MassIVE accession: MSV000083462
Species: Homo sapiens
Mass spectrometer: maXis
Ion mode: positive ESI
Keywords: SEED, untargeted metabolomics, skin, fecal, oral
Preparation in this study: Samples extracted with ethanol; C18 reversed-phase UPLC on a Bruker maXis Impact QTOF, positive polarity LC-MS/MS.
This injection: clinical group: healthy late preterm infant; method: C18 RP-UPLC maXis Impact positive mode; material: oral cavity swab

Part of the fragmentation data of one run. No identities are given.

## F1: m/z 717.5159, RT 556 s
x <- c(99.0808, 108.0866, 115.0757, 117.0919, 157.1056, 157.1223, 175.1339, 186.1263, 233.1770, 291.2212, 313.2021, 331.2122, 380.2519, 389.2536, 390.2611, 409.2733, 438.2935, 445.2834, 447.2974, 448.3015, 467.3127, 496.3365, 505.3387, 506.3409, 563.3812, 564.3837, 621.4237, 679.4646)
abundance <- c(25, 18, 40, 100, 38, 31, 64, 32, 36, 17, 24, 28, 22, 79, 16, 23, 28, 20, 86, 23, 31, 20, 80, 24, 61, 18, 65, 46)

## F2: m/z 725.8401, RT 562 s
x <- c(99.0826, 115.0763, 117.0912, 157.1027, 175.1334, 186.1261, 215.1478, 233.1776, 331.2130, 371.2408, 380.2523, 389.2546, 409.2708, 409.7718, 438.2923, 438.7923, 447.2984, 467.3149, 496.3344, 505.3380, 525.3583, 525.8589, 554.3765, 563.3811, 621.4269, 679.4658, 723.3976, 725.8399)
abundance <- c(3, 2, 6, 3, 5, 3, 3, 4, 3, 3, 5, 6, 5, 2, 7, 4, 6, 6, 6, 6, 4, 2, 4, 5, 4, 6, 7, 100)

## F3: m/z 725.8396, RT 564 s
x <- c(99.0802, 117.0919, 175.1364, 233.1768, 351.2251, 380.2506, 380.7554, 389.2524, 409.2725, 409.7750, 438.2945, 438.7938, 447.2981, 467.3159, 467.8191, 496.3363, 496.8355, 505.3394, 525.3571, 525.8549, 554.3774, 554.8787, 563.3831, 583.3998, 621.4250, 679.4651, 723.3980, 725.8397)
abundance <- c(3, 5, 3, 3, 3, 4, 3, 4, 5, 5, 7, 5, 6, 8, 4, 5, 3, 5, 5, 2, 3, 2, 5, 2, 6, 6, 4, 100)

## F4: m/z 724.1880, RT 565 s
x <- c(87.0448, 117.0919, 157.1239, 175.1348, 186.1277, 233.1776, 313.2033, 337.1088, 351.2276, 380.2519, 389.2560, 409.2720, 409.7767, 438.2939, 438.7958, 447.2986, 467.3161, 467.8155, 496.3387, 505.3412, 525.3565, 525.8583, 554.3767, 563.3813, 583.3975, 621.4224, 679.4696, 680.4728)
abundance <- c(32, 74, 33, 38, 42, 29, 32, 25, 29, 36, 56, 48, 27, 68, 37, 72, 100, 40, 68, 68, 42, 23, 31, 54, 36, 65, 49, 24)

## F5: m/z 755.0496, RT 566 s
x <- c(99.0801, 115.0770, 117.0920, 157.1046, 157.1228, 175.1355, 186.1262, 215.1493, 233.1772, 291.2215, 313.2037, 331.2129, 371.2426, 389.2541, 390.2572, 429.2832, 447.2963, 448.2990, 505.3401, 506.3417, 561.3654, 563.3826, 564.3844, 621.4245, 622.4279, 679.4652, 680.4719, 737.5087)
abundance <- c(21, 26, 100, 36, 34, 74, 55, 29, 46, 16, 23, 37, 14, 94, 16, 17, 70, 16, 75, 21, 15, 86, 14, 55, 20, 57, 20, 42)

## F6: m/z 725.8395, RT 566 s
x <- c(117.0920, 157.1053, 175.1348, 186.1250, 233.1781, 313.2005, 351.2285, 380.2500, 389.2542, 409.2705, 409.7726, 438.2914, 438.7969, 447.2941, 467.3120, 467.8198, 496.3348, 496.8345, 505.3388, 525.3609, 525.8571, 554.3719, 554.8810, 563.3829, 621.4233, 622.4290, 679.4698, 725.8398)
abundance <- c(3, 2, 3, 2, 3, 2, 2, 5, 4, 5, 3, 8, 3, 4, 6, 4, 6, 2, 4, 7, 4, 3, 3, 4, 3, 3, 4, 100)

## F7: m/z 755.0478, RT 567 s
x <- c(99.0807, 115.0762, 117.0916, 157.1053, 157.1225, 175.1351, 186.1264, 215.1485, 233.1773, 291.2189, 313.2042, 331.2110, 371.2437, 389.2548, 390.2565, 447.2966, 448.2987, 503.3249, 505.3381, 506.3438, 563.3812, 564.3824, 621.4249, 622.4253, 679.4639, 680.4644, 737.5118, 738.5065)
abundance <- c(32, 23, 100, 42, 32, 78, 39, 23, 46, 15, 24, 24, 25, 74, 14, 88, 23, 14, 93, 26, 70, 23, 61, 26, 46, 21, 49, 17)

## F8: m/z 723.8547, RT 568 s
x <- c(99.0824, 117.0925, 157.1235, 175.1334, 186.1267, 337.1098, 351.2339, 371.2448, 380.2495, 389.2539, 409.2718, 409.7728, 438.2940, 438.7940, 447.2952, 467.3140, 467.8141, 496.3351, 496.8330, 505.3354, 525.3559, 554.3781, 563.3803, 564.3812, 621.4205, 679.4678, 720.4987, 720.9894)
abundance <- c(61, 100, 50, 66, 40, 40, 36, 56, 71, 58, 93, 68, 78, 49, 99, 78, 80, 74, 36, 85, 63, 50, 64, 40, 55, 98, 34, 60)

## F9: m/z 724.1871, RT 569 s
x <- c(99.0813, 117.0919, 157.1068, 175.1339, 186.1247, 351.2275, 380.2522, 389.2543, 409.2686, 409.7732, 438.2903, 438.7937, 447.2952, 467.3134, 467.8146, 496.3346, 496.8401, 505.3381, 525.3596, 525.8652, 554.3747, 563.3784, 583.4022, 621.4268, 679.4644, 720.4988, 720.9961, 721.4958)
abundance <- c(38, 75, 50, 55, 42, 39, 73, 77, 89, 45, 96, 80, 100, 97, 74, 80, 45, 76, 70, 50, 51, 76, 39, 91, 93, 45, 76, 70)

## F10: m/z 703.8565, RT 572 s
x <- c(87.0445, 99.0791, 108.0869, 115.0771, 117.0921, 118.0954, 157.1256, 175.1345, 176.1359, 215.1652, 233.1759, 291.2180, 337.1043, 365.1394, 366.1434)
abundance <- c(12, 13, 10, 14, 54, 4, 10, 21, 5, 5, 13, 5, 8, 100, 13)

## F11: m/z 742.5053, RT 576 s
x <- c(87.0452, 99.0810, 115.0791, 117.0921, 175.1349, 200.1208, 233.1738, 290.1545, 337.1037, 409.2803, 445.2782, 447.2969, 505.3379, 506.3423, 533.3370, 563.3870, 661.4530, 679.4684, 719.4940, 725.5092, 725.8365, 737.5147, 738.5026, 739.5908, 742.5016)
abundance <- c(8, 2, 6, 4, 5, 4, 2, 2, 8, 3, 3, 4, 4, 3, 2, 3, 2, 4, 3, 3, 3, 5, 2, 2, 100)

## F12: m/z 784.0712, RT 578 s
x <- c(99.0799, 115.0764, 117.0917, 157.1051, 175.1343, 186.1261, 215.1479, 233.1773, 244.1680, 313.2013, 331.2114, 337.1112, 371.2447, 389.2550, 447.2962, 448.3008, 503.3207, 505.3384, 506.3424, 563.3818, 564.3832, 621.4203, 622.4288, 679.4689, 680.4630, 726.1714, 737.5045, 738.5121)
abundance <- c(19, 22, 100, 60, 97, 67, 26, 54, 29, 33, 34, 19, 21, 87, 95, 33, 19, 92, 31, 89, 24, 87, 38, 66, 33, 25, 40, 24)

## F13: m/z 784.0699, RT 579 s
x <- c(99.0804, 115.0760, 117.0911, 157.1066, 157.1213, 175.1337, 186.1262, 215.1476, 233.1775, 244.1683, 313.2019, 331.2147, 371.2458, 389.2541, 447.2953, 448.2990, 503.3244, 505.3405, 506.3414, 563.3806, 564.3852, 621.4242, 622.4272, 679.4684, 680.4705, 725.8444, 737.5038, 738.5114)
abundance <- c(22, 27, 63, 36, 33, 79, 53, 27, 38, 13, 18, 20, 13, 77, 96, 15, 12, 100, 19, 58, 22, 64, 22, 57, 16, 18, 39, 21)

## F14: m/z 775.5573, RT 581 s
x <- c(99.0808, 108.0869, 115.0759, 117.0917, 157.1052, 157.1241, 175.1342, 186.1258, 233.1765, 313.1983, 331.2122, 371.2449, 387.2404, 389.2546, 390.2567, 445.2807, 447.2972, 448.3015, 503.3246, 505.3389, 506.3419, 561.3640, 563.3817, 621.4233, 622.4274, 679.4670, 680.4733, 737.5074)
abundance <- c(28, 18, 55, 100, 42, 45, 88, 37, 45, 22, 28, 19, 19, 82, 20, 23, 94, 32, 21, 92, 23, 19, 67, 71, 23, 56, 19, 45)

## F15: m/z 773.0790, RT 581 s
x <- c(99.0808, 108.0879, 115.0758, 117.0919, 157.1043, 157.1241, 175.1341, 186.1254, 233.1761, 313.1985, 331.2133, 371.2428, 387.2401, 389.2546, 390.2575, 445.2803, 447.2972, 448.3008, 503.3214, 505.3385, 506.3405, 563.3815, 564.3823, 621.4254, 679.4656, 680.4683, 737.5059, 771.5251)
abundance <- c(24, 25, 69, 100, 39, 35, 82, 27, 46, 31, 37, 18, 28, 94, 17, 29, 93, 21, 25, 86, 28, 79, 17, 75, 55, 20, 48, 64)

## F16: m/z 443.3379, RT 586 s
x <- c(179.0681, 259.0378, 315.0977, 333.1104, 389.1750, 443.3366)
abundance <- c(4, 6, 7, 5, 6, 100)

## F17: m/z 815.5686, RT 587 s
x <- c(99.0827, 117.0918, 157.1223, 175.1354, 186.1259, 215.1467, 233.1771, 244.1638, 313.1951, 331.2101, 337.1068, 371.2441, 389.2565, 390.2543, 447.2953, 448.3058, 487.3315, 505.3398, 506.3355, 563.3802, 564.3829, 621.4205, 622.4409, 679.4674, 737.5084, 795.5544, 813.5987, 815.5687)
abundance <- c(1, 5, 2, 2, 4, 2, 2, 1, 1, 2, 3, 1, 4, 2, 5, 2, 1, 4, 1, 4, 2, 3, 1, 6, 2, 2, 1, 100)

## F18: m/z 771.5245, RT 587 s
x <- c(87.0418, 99.0805, 115.0747, 117.0902, 157.1236, 185.1074, 203.1320, 233.1700, 291.2194, 337.1026, 365.1354, 389.2495, 417.2570, 447.2931, 475.2949, 505.3392, 563.3798, 621.4224, 679.4686, 769.1915, 769.5293, 771.5228)
abundance <- c(5, 3, 4, 9, 4, 2, 2, 3, 2, 4, 3, 5, 3, 3, 4, 4, 3, 3, 4, 3, 3, 100)

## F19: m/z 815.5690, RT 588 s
x <- c(99.0808, 115.0763, 117.0909, 157.1068, 175.1344, 186.1264, 215.1468, 233.1776, 244.1683, 313.2027, 331.2142, 337.1100, 371.2428, 389.2550, 447.2973, 448.2999, 505.3379, 506.3400, 563.3830, 564.3812, 621.4240, 622.4255, 679.4709, 680.4697, 737.5101, 738.5162, 795.5454, 815.5690)
abundance <- c(1, 2, 4, 2, 3, 4, 1, 2, 1, 1, 2, 1, 1, 4, 4, 2, 5, 2, 4, 2, 4, 1, 3, 1, 3, 1, 2, 100)

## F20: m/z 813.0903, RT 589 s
x <- c(99.0822, 115.0751, 117.0913, 157.1066, 175.1344, 186.1240, 215.1493, 233.1771, 244.1678, 313.2037, 331.2121, 337.1090, 389.2535, 390.2543, 447.2980, 448.2997, 505.3348, 506.3387, 563.3818, 564.3829, 621.4220, 622.4260, 679.4617, 680.4686, 737.5055, 738.5050, 795.5489, 796.5507)
abundance <- c(26, 29, 90, 50, 78, 37, 20, 32, 21, 27, 29, 22, 72, 24, 100, 26, 74, 27, 77, 24, 79, 27, 50, 23, 56, 27, 56, 21)

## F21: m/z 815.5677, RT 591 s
x <- c(99.0807, 115.0756, 117.0916, 157.1046, 157.1238, 175.1335, 186.1252, 215.1470, 233.1766, 244.1675, 273.1867, 313.2011, 331.2123, 389.2538, 447.2958, 448.2992, 505.3383, 506.3394, 563.3790, 564.3873, 621.4221, 622.4254, 679.4655, 680.4680, 737.5089, 738.5079, 795.5503, 815.5687)
abundance <- c(2, 1, 3, 2, 2, 3, 3, 1, 1, 1, 1, 1, 1, 4, 4, 1, 4, 1, 4, 1, 4, 1, 4, 1, 3, 1, 2, 100)

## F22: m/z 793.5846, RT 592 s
x <- c(59.0510, 79.0665, 81.0720, 87.0439, 99.0806, 101.0968, 108.0864, 115.0757, 117.0921, 118.0940, 135.1036, 137.1073, 157.1241, 158.1272, 159.1395, 166.1287, 175.1337, 176.1383, 195.1490, 215.1673, 233.1754, 251.1839, 291.2212, 309.2293, 337.1083, 367.2698, 425.3125, 483.3557)
abundance <- c(7, 6, 6, 29, 29, 6, 96, 38, 90, 9, 6, 31, 45, 12, 7, 17, 100, 12, 13, 7, 47, 7, 12, 10, 12, 10, 11, 6)

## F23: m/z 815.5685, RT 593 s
x <- c(99.0809, 115.0755, 117.0915, 157.1053, 157.1227, 175.1342, 186.1244, 233.1763, 313.1998, 331.2123, 337.1095, 371.2419, 389.2551, 447.2954, 448.2983, 503.3210, 505.3372, 506.3405, 563.3799, 564.3828, 621.4227, 622.4279, 679.4659, 680.4675, 737.5037, 738.5092, 795.5476, 815.5673)
abundance <- c(2, 2, 3, 2, 1, 3, 3, 2, 1, 1, 1, 1, 5, 5, 1, 1, 5, 1, 4, 1, 4, 1, 3, 2, 2, 1, 1, 100)

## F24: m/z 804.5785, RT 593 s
x <- c(99.0808, 115.0761, 117.0916, 157.1042, 157.1229, 175.1337, 186.1250, 233.1766, 313.2014, 331.2114, 387.2377, 389.2538, 445.2853, 447.2963, 505.3374, 506.3430, 561.3633, 563.3807, 564.3820, 621.4223, 679.4646, 680.4700, 737.5081, 738.5064, 795.5491, 796.5550, 801.0490, 801.5477)
abundance <- c(28, 63, 100, 33, 39, 78, 45, 45, 16, 26, 19, 66, 18, 89, 85, 18, 18, 65, 20, 67, 52, 19, 49, 19, 28, 18, 36, 27)

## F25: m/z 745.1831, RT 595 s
x <- c(87.0437, 117.0905, 175.1343, 186.1248, 244.1671, 313.2031, 337.1110, 351.2241, 380.2521, 389.2546, 409.2744, 409.7683, 438.2931, 447.2916, 467.3106, 496.3346, 505.3409, 506.3423, 525.3575, 554.3674, 563.3784, 583.3973, 612.4217, 621.4294, 679.4642, 680.4628, 737.5089, 745.1859)
abundance <- c(3, 5, 7, 5, 3, 3, 6, 3, 5, 7, 7, 3, 7, 5, 9, 7, 4, 3, 6, 3, 4, 4, 3, 5, 5, 3, 4, 100)

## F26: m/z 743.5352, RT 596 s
x <- c(99.0797, 115.0776, 117.0928, 175.1349, 186.1254, 233.1783, 331.2119, 337.1030, 380.2485, 389.2558, 409.2725, 409.7714, 438.2861, 438.7902, 447.2965, 467.3107, 467.8084, 496.3359, 496.8330, 505.3400, 524.3486, 525.8551, 554.3766, 612.4222, 621.4275, 679.4606, 680.4696, 737.5085)
abundance <- c(48, 40, 68, 89, 38, 50, 36, 56, 74, 58, 37, 31, 57, 32, 99, 100, 57, 50, 37, 69, 33, 82, 32, 45, 44, 74, 38, 54)

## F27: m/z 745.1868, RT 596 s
x <- c(115.0768, 117.0910, 157.1254, 233.1757, 313.1998, 337.1088, 351.2309, 380.2488, 389.2555, 409.2710, 409.7711, 438.2947, 438.7983, 447.2947, 467.3122, 467.8131, 496.3344, 496.8350, 505.3363, 525.3604, 525.8604, 554.3789, 563.3803, 583.8927, 621.4182, 679.4656, 737.5057, 745.1846)
abundance <- c(4, 5, 4, 4, 4, 5, 4, 4, 4, 6, 4, 6, 5, 6, 9, 3, 7, 3, 5, 3, 3, 5, 6, 3, 6, 8, 8, 100)

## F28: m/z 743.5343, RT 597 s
x <- c(99.0812, 117.0926, 157.1238, 175.1343, 233.1750, 313.2018, 337.1116, 342.2283, 380.2512, 389.2576, 409.2699, 409.7718, 438.2910, 438.7857, 447.2942, 467.3141, 467.8165, 496.3336, 496.8409, 505.3385, 525.3538, 554.3806, 563.3830, 621.4198, 622.4314, 641.4329, 679.4645, 737.5121)
abundance <- c(34, 74, 33, 97, 33, 26, 60, 26, 39, 62, 67, 53, 100, 25, 58, 63, 39, 53, 41, 56, 52, 46, 50, 40, 32, 28, 33, 56)

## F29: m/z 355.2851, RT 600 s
x <- c(115.9624, 116.9714, 355.2848)
abundance <- c(5, 4, 100)

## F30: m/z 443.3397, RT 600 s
x <- c(179.0684, 259.0359, 315.0929, 333.1071, 389.1731, 443.3369)
abundance <- c(5, 4, 5, 6, 7, 100)

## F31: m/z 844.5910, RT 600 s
x <- c(99.0805, 115.0772, 117.0915, 157.1066, 157.1229, 175.1330, 186.1237, 215.1475, 233.1758, 244.1657, 273.1891, 313.1953, 331.2188, 337.1077, 387.2378, 389.2529, 447.2936, 505.3353, 563.3790, 564.3799, 621.4211, 622.4239, 679.4696, 680.4659, 737.5038, 738.5150, 795.5579, 844.5904)
abundance <- c(3, 2, 5, 3, 2, 2, 3, 2, 2, 1, 1, 1, 2, 3, 1, 4, 5, 4, 3, 2, 4, 2, 4, 2, 4, 1, 2, 100)

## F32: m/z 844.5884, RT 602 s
x <- c(99.0808, 117.0918, 157.1049, 175.1346, 186.1257, 206.1398, 215.1464, 233.1751, 244.1682, 273.1927, 331.2121, 337.1080, 371.2419, 389.2547, 390.2568, 447.2954, 448.2999, 505.3385, 506.3470, 563.3784, 564.3860, 621.4235, 622.4288, 679.4648, 737.5127, 738.5123, 795.5485, 844.5886)
abundance <- c(2, 4, 3, 3, 3, 1, 3, 2, 3, 1, 1, 2, 2, 4, 1, 6, 1, 6, 2, 6, 2, 5, 2, 4, 3, 1, 2, 100)

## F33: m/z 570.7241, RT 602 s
x <- c(117.0963, 155.0815, 174.0736, 175.0718, 203.0916, 204.0925, 209.0333, 232.1136, 233.1093, 247.0458, 249.0635, 250.0695, 261.1426, 262.1339, 305.0952, 307.1002, 337.1077, 365.1426, 389.2458, 409.7704, 423.1897, 438.2862, 445.2784, 447.2935, 481.2324, 505.3408, 563.3792, 570.7220)
abundance <- c(2, 3, 11, 5, 9, 4, 5, 4, 4, 2, 7, 5, 2, 3, 3, 4, 4, 7, 4, 2, 3, 2, 2, 5, 3, 4, 2, 100)

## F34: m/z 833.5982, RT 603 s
x <- c(87.0443, 99.0814, 108.0857, 115.0756, 117.0910, 157.1051, 157.1228, 175.1343, 186.1259, 233.1763, 291.2179, 313.2025, 331.2101, 389.2523, 390.2580, 445.2822, 447.2946, 448.2966, 503.3228, 505.3387, 563.3830, 564.3819, 621.4206, 622.4273, 679.4669, 737.5043, 738.5065, 795.5494)
abundance <- c(22, 29, 23, 50, 100, 38, 34, 68, 45, 47, 16, 20, 20, 52, 17, 15, 64, 18, 15, 62, 40, 19, 61, 19, 43, 37, 15, 25)

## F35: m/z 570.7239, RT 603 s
x <- c(99.0808, 117.0915, 155.0793, 174.0743, 175.0730, 183.0770, 203.0950, 204.0905, 207.0208, 209.0305, 232.1170, 233.1151, 247.0489, 249.0642, 261.1335, 262.1349, 307.1081, 337.1100, 365.1457, 389.2516, 425.1886, 447.2974, 481.2336, 505.3414, 539.2774, 563.3780, 568.7228, 570.7217)
abundance <- c(2, 4, 3, 6, 2, 2, 5, 3, 4, 3, 4, 3, 4, 6, 4, 3, 4, 6, 5, 4, 2, 6, 4, 3, 3, 3, 2, 100)

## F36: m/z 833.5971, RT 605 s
x <- c(99.0807, 115.0759, 117.0913, 157.1051, 157.1233, 175.1351, 186.1263, 215.1480, 233.1762, 291.2195, 313.1996, 331.2153, 387.2384, 389.2552, 447.2951, 448.2971, 503.3214, 505.3383, 563.3806, 564.3859, 621.4229, 622.4299, 679.4666, 737.5098, 738.5063, 795.5449, 830.0665, 830.5678)
abundance <- c(25, 49, 100, 30, 41, 74, 34, 22, 42, 17, 24, 21, 20, 73, 68, 18, 17, 62, 66, 19, 44, 20, 53, 44, 20, 26, 33, 32)

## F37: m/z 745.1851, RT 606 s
x <- c(117.0904, 157.1241, 175.1347, 186.1264, 233.1759, 313.2008, 380.2503, 389.2522, 409.2695, 409.7735, 438.2895, 438.7950, 447.2966, 467.3144, 467.8146, 496.3348, 496.8373, 505.3391, 525.3608, 525.8577, 554.3804, 554.8765, 563.3813, 583.8950, 621.4239, 679.4606, 737.5050, 745.1859)
abundance <- c(3, 3, 6, 5, 3, 3, 5, 4, 5, 5, 7, 5, 6, 9, 4, 7, 3, 5, 5, 4, 4, 3, 4, 3, 6, 5, 6, 100)

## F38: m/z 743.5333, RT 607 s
x <- c(99.0819, 117.0917, 175.1353, 186.1258, 233.1774, 273.1893, 380.2488, 389.2533, 409.2713, 409.7720, 438.2908, 438.7899, 447.2928, 467.3138, 467.8149, 496.3345, 496.8344, 505.3374, 525.3520, 525.8615, 554.3766, 554.8788, 563.3822, 583.3985, 621.4218, 679.4652, 737.5091, 738.5089)
abundance <- c(54, 71, 74, 67, 35, 38, 65, 61, 82, 45, 98, 48, 96, 82, 60, 100, 61, 70, 64, 36, 62, 47, 62, 35, 76, 71, 76, 35)

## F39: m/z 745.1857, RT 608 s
x <- c(115.0775, 117.0916, 157.1214, 175.1335, 186.1261, 233.1759, 380.2480, 389.2558, 409.2675, 409.7724, 438.2914, 438.7949, 447.2962, 467.3122, 467.8142, 496.3344, 496.8360, 505.3357, 525.3547, 554.3774, 554.8819, 563.3815, 621.4227, 679.4637, 680.4639, 737.5047, 738.5109, 745.1849)
abundance <- c(3, 7, 3, 6, 6, 3, 7, 5, 6, 3, 7, 4, 7, 8, 4, 5, 5, 7, 5, 3, 3, 5, 6, 5, 3, 7, 3, 100)

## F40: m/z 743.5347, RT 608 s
x <- c(117.0919, 175.1358, 186.1253, 233.1749, 337.1079, 351.2260, 380.2512, 389.2555, 409.2717, 409.7731, 438.2925, 438.7916, 447.2979, 467.3113, 467.8156, 496.3323, 496.8342, 505.3376, 525.3544, 554.3735, 554.8782, 563.3816, 583.3994, 621.4199, 679.4642, 680.4686, 737.5076, 738.5087)
abundance <- c(85, 57, 44, 34, 28, 27, 58, 63, 73, 46, 100, 43, 63, 91, 44, 70, 52, 56, 54, 32, 33, 53, 41, 57, 55, 29, 70, 26)

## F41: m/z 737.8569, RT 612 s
x <- c(99.0805, 117.0918, 157.1224, 175.1353, 186.1261, 233.1758, 331.2123, 351.2302, 371.2449, 380.2463, 380.7535, 389.2499, 409.2714, 438.2917, 438.7917, 447.2957, 467.3129, 467.8147, 496.3345, 496.8316, 505.3360, 525.3571, 525.8565, 554.3774, 554.8779, 563.3809, 621.4224, 679.4637)
abundance <- c(39, 94, 32, 61, 49, 48, 37, 30, 31, 40, 31, 58, 82, 100, 50, 89, 82, 44, 81, 33, 67, 61, 41, 32, 40, 41, 50, 47)

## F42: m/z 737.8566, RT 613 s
x <- c(99.0810, 115.0755, 117.0915, 157.1214, 175.1337, 186.1256, 233.1769, 351.2302, 380.2496, 389.2549, 409.2685, 409.7721, 438.2910, 438.7911, 447.2950, 467.3145, 467.8147, 496.3333, 496.8343, 505.3373, 525.3544, 525.8643, 554.3838, 554.8750, 563.3812, 583.3951, 621.4232, 679.4651)
abundance <- c(38, 36, 100, 41, 67, 42, 41, 37, 60, 58, 65, 36, 89, 36, 86, 78, 30, 59, 32, 67, 50, 30, 28, 28, 39, 27, 49, 60)

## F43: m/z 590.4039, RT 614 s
x <- c(117.0924, 155.0784, 174.0737, 175.0755, 175.1345, 186.1238, 203.0959, 204.0971, 207.0183, 209.0321, 232.1174, 233.1136, 249.0655, 305.0931, 307.1063, 313.1976, 331.2107, 389.2547, 409.2707, 423.1884, 447.2912, 448.2959, 467.8131, 505.3385, 563.3829, 590.4049)
abundance <- c(2, 2, 4, 2, 2, 2, 3, 3, 2, 3, 2, 1, 3, 2, 2, 1, 2, 5, 2, 2, 4, 2, 2, 4, 3, 100)

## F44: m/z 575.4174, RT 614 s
x <- c(79.0661, 87.0431, 99.0805, 108.0863, 115.0749, 117.0915, 137.1073, 157.1222, 166.1299, 175.1339, 186.1232, 233.1777, 255.1593, 273.1687, 295.1951, 313.2038, 331.2093, 332.2187, 337.1061, 365.1368, 389.2542, 445.2802, 447.2950, 505.3326, 506.3356, 563.3726, 573.1725, 575.4172)
abundance <- c(12, 20, 15, 35, 14, 35, 17, 27, 17, 34, 13, 12, 8, 9, 7, 6, 14, 7, 33, 16, 17, 11, 38, 20, 7, 14, 8, 100)

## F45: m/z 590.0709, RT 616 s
x <- c(117.0904, 155.0803, 174.0714, 175.0718, 175.1331, 186.1256, 203.0936, 209.0331, 232.1153, 247.0515, 249.0634, 261.1352, 262.1364, 337.1090, 371.2486, 389.2527, 409.2747, 423.1931, 438.2940, 447.2939, 448.2978, 481.2344, 503.3270, 505.3398, 506.3427, 563.3809, 564.3806, 590.0695)
abundance <- c(2, 2, 4, 2, 2, 1, 5, 3, 4, 2, 5, 2, 1, 2, 2, 6, 2, 2, 2, 5, 1, 1, 1, 4, 2, 3, 1, 100)

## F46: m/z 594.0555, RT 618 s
x <- c(99.0820, 115.0764, 174.0726, 175.0730, 191.0228, 203.0940, 209.0318, 211.0276, 232.1195, 247.0470, 249.0669, 261.1371, 289.0918, 305.0918, 307.1032, 365.1489, 389.2544, 423.1921, 425.1888, 447.2947, 481.2337, 505.3342, 539.2762, 563.3722, 590.4048, 590.7406, 591.0743, 591.4094)
abundance <- c(4, 4, 12, 5, 4, 11, 5, 4, 5, 6, 12, 4, 4, 4, 7, 7, 4, 5, 5, 7, 4, 7, 4, 9, 34, 100, 51, 14)

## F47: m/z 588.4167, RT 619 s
x <- c(115.0774, 117.0894, 155.0803, 157.1248, 174.0749, 175.1352, 203.0950, 232.1186, 249.0659, 255.1597, 261.1377, 262.1360, 307.1090, 313.2007, 328.1801, 331.2143, 380.2453, 389.2541, 409.2705, 438.2917, 447.2974, 467.3132, 496.3295, 505.3386, 525.3582, 558.0230, 563.3771, 586.0634)
abundance <- c(25, 46, 43, 23, 77, 29, 75, 25, 39, 28, 55, 24, 39, 28, 24, 38, 41, 74, 31, 39, 100, 41, 27, 85, 32, 42, 65, 25)

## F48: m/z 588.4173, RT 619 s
x <- c(87.0443, 117.0923, 155.0793, 157.1237, 174.0731, 175.0699, 175.1348, 203.0917, 204.0914, 232.1167, 233.1737, 249.0652, 261.1374, 262.1363, 307.1098, 313.1992, 331.2054, 365.1463, 380.2545, 389.2573, 447.2958, 448.2950, 467.3103, 505.3386, 539.2744, 558.0215, 563.3810, 586.0574)
abundance <- c(42, 48, 59, 46, 83, 30, 36, 72, 38, 81, 37, 56, 72, 36, 33, 36, 32, 43, 47, 96, 100, 31, 41, 96, 36, 43, 71, 38)

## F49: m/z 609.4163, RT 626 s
x <- c(117.0906, 174.0725, 175.0711, 175.1328, 203.0931, 204.0938, 232.1169, 233.1129, 233.1735, 249.0593, 261.1360, 290.1583, 313.1996, 331.2093, 389.2513, 409.2695, 429.2915, 438.2932, 438.7979, 445.2801, 447.2925, 467.3147, 496.3380, 503.3220, 505.3353, 506.3390, 563.3849, 609.4167)
abundance <- c(2, 3, 2, 2, 2, 2, 4, 2, 2, 2, 2, 2, 2, 2, 4, 2, 2, 3, 3, 2, 7, 3, 2, 2, 4, 2, 5, 100)

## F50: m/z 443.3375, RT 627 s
x <- c(179.0699, 259.0332, 315.0974, 389.1804, 443.3375)
abundance <- c(8, 4, 9, 7, 100)

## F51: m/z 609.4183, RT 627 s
x <- c(115.0744, 117.0916, 155.0800, 174.0741, 175.1339, 203.0939, 209.0318, 232.1163, 247.0468, 249.0625, 251.0589, 313.2001, 331.2126, 380.2455, 389.2546, 409.2660, 423.1906, 438.2898, 438.7903, 447.2971, 448.3029, 467.3125, 467.8070, 496.3327, 505.3325, 506.3356, 563.3783, 609.4167)
abundance <- c(2, 3, 2, 4, 1, 3, 2, 2, 2, 2, 1, 2, 3, 3, 4, 4, 1, 3, 1, 6, 2, 2, 2, 2, 4, 2, 4, 100)
